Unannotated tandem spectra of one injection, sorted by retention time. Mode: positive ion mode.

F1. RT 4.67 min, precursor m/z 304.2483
54.981:5 56.993:5 69.018:40 81.055:6 98.994:7 111.100:100 113.040:24 163.006:3 199.153:6 215.056:9 258.199:4

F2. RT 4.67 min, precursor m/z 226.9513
54.949:100 57.003:4 72.994:21 83.076:49 84.986:14 90.982:25 121.145:3 209.035:5

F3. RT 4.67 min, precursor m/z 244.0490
54.969:88 56.927:11 57.994:5 61.943:8 68.927:4 73.044:30 81.108:9 83.035:94 84.077:5 84.961:100 87.013:6 95.057:6 97.057:3 102.078:45 103.025:29 104.052:9 107.936:3 111.988:7 121.137:4 123.028:15 124.126:9 128.130:3 131.885:5 140.971:4 143.014:6 144.031:17 145.025:9 159.986:20 161.944:7 164.055:38 180.144:4 201.764:5 202.112:10 203.137:8 216.181:6 226.114:37

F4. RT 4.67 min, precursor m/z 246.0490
61.982:10 69.021:49 73.038:12 83.037:12 84.111:23 85.000:7 85.957:7 86.945:10 88.081:6 95.090:6 96.904:9 99.029:15 100.914:14 102.043:29 106.006:6 109.103:10 110.973:12 113.949:9 115.064:100 141.014:10 142.101:6 144.875:10 145.980:12 147.036:6 161.916:25 164.010:54 189.211:7 190.094:6 202.007:10 204.064:30 205.003:36 211.132:9 218.055:8 222.935:36 226.134:7 228.099:8

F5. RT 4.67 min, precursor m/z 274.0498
42.904:3 57.070:6 84.104:3 84.957:4 88.051:3 92.889:6 94.869:5 100.946:3 111.140:3 121.016:3 126.943:4 135.972:4 137.149:4 144.872:3 158.017:4 163.946:16 172.144:5 178.154:4 183.049:4 183.967:11 202.078:100 203.073:4 204.876:9 215.178:5 218.082:3 220.115:51 227.927:8 229.836:5 231.194:3 232.888:10 246.143:3 251.209:6 255.878:5 256.226:7 257.093:3

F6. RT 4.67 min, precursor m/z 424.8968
80.939:5 84.006:3 90.981:55 98.966:11 102.049:21 120.921:3 122.897:10 158.867:6 163.050:4 164.044:6 170.929:3 210.925:4 220.893:100 239.213:4 271.018:5 272.814:5 288.860:44 289.273:12 294.171:4 300.336:5 302.017:16 306.819:3 310.748:6 329.010:5 332.848:6 345.157:5 353.041:4 364.926:4 375.817:5 379.228:3 384.837:25 385.295:11 406.838:4 407.327:4 415.443:5

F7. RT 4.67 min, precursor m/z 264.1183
56.982:15 58.998:5 73.024:4 81.042:11 86.954:4 95.082:4 102.035:9 108.107:4 110.072:6 121.080:6 123.101:10 137.983:3 144.098:10 144.853:4 162.062:3 174.086:3 175.832:5 177.999:3 199.848:3 201.998:8 204.013:57 204.990:5 206.022:6 219.047:4 219.886:6 220.998:5 222.073:100 232.200:3 245.866:6 246.206:11

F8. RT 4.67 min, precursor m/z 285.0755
56.970:39 62.946:17 68.978:14 71.103:25 81.047:32 83.083:18 84.062:58 85.012:55 88.031:34 90.966:15 94.967:11 97.104:17 98.979:100 102.949:15 109.072:15 123.125:19 135.089:9 140.935:18 142.127:61 143.009:46 144.067:94 145.051:16 147.006:10 148.934:9 160.071:14 160.953:21 202.078:14 203.117:9 216.097:29 222.915:20 226.136:30 227.077:11 243.811:18 244.146:32 268.963:56 270.788:9

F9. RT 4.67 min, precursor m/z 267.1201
54.950:9 56.967:19 67.010:4 69.038:10 80.967:10 84.871:100 90.960:4 95.122:19 98.971:19 102.961:14 104.992:5 107.034:5 109.046:16 121.030:4 123.112:17 130.903:4 133.158:8 135.115:6 141.007:3 143.089:5 145.111:5 149.038:7 156.926:4 162.915:3 169.036:4 178.992:4 188.899:7 194.931:4 207.129:4 209.117:7 225.805:18 226.163:27 244.044:81 248.895:5 249.261:14 250.137:4

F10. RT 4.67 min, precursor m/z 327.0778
57.020:7 57.996:3 71.038:4 73.096:3 81.024:9 84.077:7 91.122:5 95.089:4 99.020:30 110.990:4 123.022:8 139.041:3 164.032:5 175.103:3 186.945:4 190.061:3 202.002:5 221.039:69 225.046:31 226.934:5 230.074:4 233.830:4 239.089:100 246.226:5 250.935:4 286.190:4 310.279:5

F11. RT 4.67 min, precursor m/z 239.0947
44.955:40 54.940:10 56.915:25 57.987:14 59.933:19 71.025:30 72.945:37 73.938:10 84.891:11 86.067:98 91.013:38 91.942:21 95.021:22 98.909:76 103.018:12 105.049:14 111.097:12 114.093:16 116.948:73 123.163:14 124.065:15 125.006:100 126.090:14 135.026:11 155.869:27 157.979:46 169.142:11 179.969:16 184.123:87 193.967:12 195.205:14 212.044:19 213.890:27 222.109:97 225.002:14 232.054:12

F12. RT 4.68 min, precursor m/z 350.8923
58.963:13 64.947:5 80.937:11 91.010:53 100.941:33 102.046:15 115.107:5 116.958:9 122.964:6 123.982:6 144.054:4 158.941:5 165.165:10 202.001:21 203.247:5 205.185:5 210.220:13 216.154:14 220.848:4 228.047:100 230.192:7 232.953:12 242.899:8 246.115:5 250.839:17 260.906:8 263.041:5 269.059:6 276.276:4 282.924:15 288.936:5 300.950:4 305.284:5 308.968:4 322.744:5 332.879:6

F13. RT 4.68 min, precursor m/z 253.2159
56.991:56 66.965:9 68.974:20 81.107:21 82.997:22 85.062:23 89.022:13 95.061:17 97.028:17 98.988:79 105.132:8 107.056:20 109.010:16 110.959:9 113.099:16 121.121:17 123.077:23 125.159:17 126.945:12 141.068:66 149.077:10 151.051:13 159.061:10 160.955:7 176.849:8 179.177:28 193.020:9 196.767:9 197.079:100 211.192:7 217.186:8 225.176:10 229.105:14 229.976:15 235.080:34 235.932:7

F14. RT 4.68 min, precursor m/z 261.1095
56.927:32 88.949:9 93.040:18 95.015:18 98.863:8 102.954:12 108.949:25 113.097:15 114.038:9 124.966:10 128.982:8 131.082:13 134.966:16 137.093:13 143.026:12 146.990:12 149.122:35 159.070:15 160.013:56 162.999:18 172.134:11 174.984:14 177.032:13 201.885:14 203.082:14 205.251:13 215.160:44 216.253:13 217.218:15 218.994:100 219.870:8 221.053:7 224.922:12 233.152:14 238.039:11 243.072:88

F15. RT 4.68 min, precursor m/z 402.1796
56.948:69 71.058:82 73.057:21 98.973:21 128.923:13 132.971:16 149.007:97 162.975:15 163.958:17 186.949:20 223.209:22 224.065:48 225.204:17 226.034:38 227.041:85 228.012:38 229.070:15 229.831:19 230.833:14 239.249:30 239.979:64 241.062:72 242.017:15 268.856:29 270.922:23 296.252:14 297.766:27 298.096:100 300.173:48 301.297:20 302.003:42 317.095:21 336.832:25 344.809:13 358.667:20 387.092:28

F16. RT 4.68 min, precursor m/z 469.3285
82.019:4 82.993:3 86.032:50 102.049:100 112.021:21 140.912:4 142.030:8 161.881:5 168.071:71 184.045:47 189.897:4 226.117:5 226.937:6 234.118:10 239.973:3 257.164:4 263.092:4 286.308:14 290.699:8 302.109:31 315.130:4 321.048:8 329.006:5 331.169:5 335.137:6 338.275:6 369.201:4 387.090:3 388.793:5 395.221:3 397.237:10 404.193:4 408.252:10 420.744:6 424.186:10 441.481:7

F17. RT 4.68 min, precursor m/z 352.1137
54.959:5 99.021:100 101.049:5 228.986:11

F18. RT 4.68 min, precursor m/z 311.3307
56.993:10 58.981:4 68.997:5 70.974:4 73.041:19 84.963:4 91.045:17 97.057:5 123.038:3 221.039:77 225.087:40 227.065:4 239.063:100

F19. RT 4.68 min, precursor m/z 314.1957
54.903:58 56.934:5 79.059:6 80.992:36 91.066:100 92.035:57 99.071:9 148.928:42 149.977:32 225.096:73 226.005:3

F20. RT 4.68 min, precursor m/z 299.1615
54.905:60 56.965:54 66.889:12 68.880:15 72.999:16 83.092:17 85.005:11 93.014:12 95.065:26 97.016:16 98.882:11 101.106:20 107.130:19 109.128:31 121.075:19 123.052:24 151.048:16 152.971:10 159.095:14 169.101:10 187.209:16 197.042:10 200.050:15 221.112:10 226.805:14 227.169:13 229.078:33 230.936:58 235.151:13 245.117:14 253.121:14 270.923:18 281.040:100 282.302:12 282.922:64 284.957:16

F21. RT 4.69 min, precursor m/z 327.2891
57.016:8 58.964:3 66.999:4 85.033:5 95.022:9 98.975:100 137.079:5 153.117:16 164.087:5 170.938:5 175.083:16 184.033:4 215.017:7 233.083:25 243.111:4 251.093:14

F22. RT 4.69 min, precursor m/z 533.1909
73.004:25 91.031:7 98.920:12 148.832:13 149.174:7 167.009:36 167.965:18 201.910:13 221.108:94 222.126:64 225.020:100 225.975:69 226.960:14 229.222:18 238.766:15 239.124:97 240.102:66 281.064:11 284.743:7 289.114:7 295.133:16 296.123:25 297.817:6 298.867:38 299.318:28 300.012:22 354.959:10 369.154:16 370.144:14 379.153:7 383.335:6 391.018:6 393.361:17 412.044:6 421.167:6 525.401:16

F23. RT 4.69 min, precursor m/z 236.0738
56.930:58 57.959:21 58.954:8 71.012:6 76.908:8 81.041:5 84.974:16 86.030:4 87.947:4 95.019:35 100.914:4 102.119:9 103.080:6 103.973:3 105.040:11 113.088:4 114.960:4 134.066:5 135.065:4 140.996:40 147.156:5 153.925:5 158.798:4 175.217:5 179.096:36 180.072:60 190.049:3 191.993:6 194.138:4 199.999:4 203.985:4 208.161:3 212.963:9 218.951:100 219.824:3 222.181:4

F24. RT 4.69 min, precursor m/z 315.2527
54.943:31 56.981:37 61.984:18 68.983:10 71.023:13 81.030:45 82.032:9 84.056:10 91.040:66 91.989:39 92.979:15 101.046:10 102.135:100 111.080:11 121.059:31 123.127:56 139.161:65 142.963:10 145.004:25 148.997:35 149.957:12 151.046:11 185.160:22 187.128:9 189.015:14 193.018:35 202.200:25 203.067:55 215.071:16 225.144:19 226.149:53 227.059:12 246.084:41 265.096:23 269.119:9 302.028:10

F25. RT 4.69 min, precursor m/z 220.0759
76.985:9 78.067:8 95.045:50 96.045:35 105.904:7 140.981:17 141.931:16 196.854:4 202.089:100 204.998:6

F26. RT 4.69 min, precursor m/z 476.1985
72.935:45 102.116:43 148.925:81 150.080:49 166.926:86 167.968:42 169.110:31 220.929:32 222.128:69 222.988:46 223.985:81 225.010:100 226.071:64 226.958:70 228.208:35 239.037:75 240.082:90 240.921:71 295.972:94 297.072:68 298.085:88 299.068:50 300.134:51 300.961:74 301.909:94 307.197:36 314.007:31 328.836:32 334.976:50 355.934:42 356.990:74 370.202:54 370.879:41 371.290:44 372.059:86 411.705:44

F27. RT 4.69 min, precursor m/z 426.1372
56.945:4 59.020:4 80.894:5 83.954:3 86.885:4 101.017:20 211.097:4 228.973:100 230.989:16 271.046:90 288.979:8 289.967:4 325.806:6 326.318:3 349.100:36 403.654:4

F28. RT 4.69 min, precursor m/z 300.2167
56.929:33 57.938:8 62.029:10 66.975:7 71.090:6 81.048:41 85.035:20 86.101:56 94.963:6 98.929:12 102.101:71 115.010:15 123.162:100 126.105:7 133.124:4 140.048:7 142.100:10 143.044:77 144.935:7 159.066:23 164.006:6 169.086:5 175.934:8 184.012:12 193.067:36 202.059:68 206.079:4 216.073:83 227.092:5 230.079:6 241.026:4 242.051:4 245.213:13 250.177:34 272.143:4 281.913:18

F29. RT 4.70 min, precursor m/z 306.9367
56.995:22 58.893:7 68.999:11 84.092:9 90.925:100 96.989:13 101.090:15 109.109:8 121.000:73 123.136:11 135.101:7 142.154:12 145.118:10 149.030:24 159.027:25 162.805:7 163.167:10 164.120:11 170.973:92 182.855:8 188.984:7 193.056:6 201.954:10 207.146:6 210.994:8 213.093:18 222.938:12 227.209:9 233.264:11 247.027:11 251.232:9 257.056:8 260.830:7 261.234:6 288.795:8 289.147:15

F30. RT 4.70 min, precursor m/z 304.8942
56.946:9 57.974:6 66.921:3 81.043:20 84.000:7 85.034:6 90.936:22 95.034:4 102.141:49 109.109:3 123.127:33 143.093:12 145.068:18 162.157:3 164.050:100 168.995:6 184.173:5 188.993:7 192.893:5 193.239:10 202.126:27 202.880:5 215.230:7 227.010:6 228.091:4 245.887:4 246.229:6 265.074:3 286.979:4

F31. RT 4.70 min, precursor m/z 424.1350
55.050:5 58.989:3 98.968:100 102.118:9 201.868:3 209.045:3 249.193:5 254.979:4 263.182:4 300.940:11 302.125:5 314.859:3 327.090:4 351.995:8 356.895:4 361.199:4 373.805:4 374.273:4

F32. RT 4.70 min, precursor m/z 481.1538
84.905:30 96.921:24 101.871:20 108.940:26 119.984:51 155.029:22 158.874:22 168.047:85 168.867:53 224.146:100 225.143:33 225.791:33 229.193:39 254.015:36 257.082:94 271.243:28 277.036:38 286.812:28 296.287:37 298.869:38 299.725:37 300.030:54 301.075:86 301.692:41 312.937:65 320.278:22 326.717:33 340.027:24 349.154:47 362.874:23 363.210:42 365.191:48 367.024:25 413.167:28 413.490:28 463.180:91

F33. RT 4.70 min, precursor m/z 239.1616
44.932:50 56.913:44 57.962:12 60.069:17 72.972:67 86.099:90 89.026:28 90.030:12 90.942:53 91.996:18 97.096:12 98.940:25 104.119:27 105.090:22 106.125:12 111.060:15 116.915:27 124.020:17 125.022:100 133.104:16 134.952:20 139.955:14 149.939:12 153.031:18 155.998:35 158.097:34 168.870:11 169.916:14 176.066:12 184.017:60 196.059:16 199.042:14 214.090:22 217.008:23 221.882:50 222.184:52

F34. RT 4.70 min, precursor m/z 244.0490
54.951:5 83.052:7 84.034:10 84.938:4 98.979:7 100.139:5 102.116:5 126.024:4 144.945:7 162.961:5 202.034:4 204.044:100 222.103:78

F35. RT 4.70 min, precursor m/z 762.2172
73.033:46 90.875:24 100.041:17 130.019:22 167.082:23 169.000:27 172.998:19 223.243:16 227.075:21 241.182:24 242.914:19 298.964:46 299.800:28 300.171:38 300.939:100 302.132:30 302.898:28 331.214:18 355.144:24 356.966:29 359.136:35 360.914:21 361.229:17 362.008:24 362.656:13 368.827:16 416.101:13 417.270:28 430.043:13 449.540:13 450.463:76 483.068:16 497.932:13 546.950:23 573.243:13 700.405:17

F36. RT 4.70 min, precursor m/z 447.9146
73.004:19 74.005:15 91.008:59 93.016:12 98.861:98 100.053:9 123.089:16 149.001:13 149.973:18 166.927:26 167.944:33 208.907:65 210.852:55 226.806:16 242.039:11 256.297:9 271.015:13 307.075:17 311.988:9 319.010:22 320.679:11 321.101:18 324.706:14 342.096:13 343.731:26 344.098:11 345.759:11 359.717:17 360.113:24 360.792:29 361.866:100 362.231:16 400.254:11 413.073:17 430.283:12 430.884:10

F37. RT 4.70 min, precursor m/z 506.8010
81.076:31 84.026:22 85.924:34 91.078:43 102.086:100 123.132:57 143.044:23 150.966:23 184.129:22 202.230:48 234.225:20 246.138:29 252.823:20 284.083:25 289.020:57 302.802:83 303.183:28 312.671:25 315.167:27 334.715:21 342.328:47 370.424:22 370.761:35 371.145:57 375.813:47 376.834:34 388.799:21 399.081:38 404.202:23 420.776:36 434.967:30 438.650:20 439.069:26 485.353:37 490.180:25 491.031:27

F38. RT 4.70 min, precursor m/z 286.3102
55.011:21 56.905:100 62.064:13 67.019:18 69.041:34 71.068:19 83.102:44 84.002:12 84.998:67 86.078:80 97.945:12 99.068:32 102.014:20 110.927:24 122.939:36 123.896:13 125.099:30 144.125:29 145.053:32 153.039:18 160.958:22 161.830:10 162.905:36 163.835:11 202.084:10 213.977:17 215.027:15 218.881:28 222.202:11 226.143:16 233.251:26 243.785:14 244.098:28 244.898:22 245.270:12 269.859:16

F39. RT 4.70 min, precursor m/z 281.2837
54.927:21 56.945:94 69.032:18 70.941:13 72.974:90 81.110:22 85.051:26 90.981:100 95.046:63 97.031:13 98.989:11 107.130:18 109.005:32 123.099:50 137.025:25 149.026:36 149.940:39 150.937:34 158.906:17 163.096:20 164.955:21 175.178:12 179.051:12 193.190:15 199.103:25 209.962:11 221.188:20 223.076:16 225.116:29 238.862:14 251.047:13 263.039:38 265.001:73 266.906:100 267.265:84 268.916:26

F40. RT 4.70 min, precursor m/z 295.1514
73.041:22 81.096:5 91.006:25 123.136:5 202.042:4 225.071:100 226.987:14

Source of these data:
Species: Homo sapiens
Instrument: Orbitrap Eclipse
Material: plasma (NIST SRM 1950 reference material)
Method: MS/MS in quadrupole linear ion trap
Project: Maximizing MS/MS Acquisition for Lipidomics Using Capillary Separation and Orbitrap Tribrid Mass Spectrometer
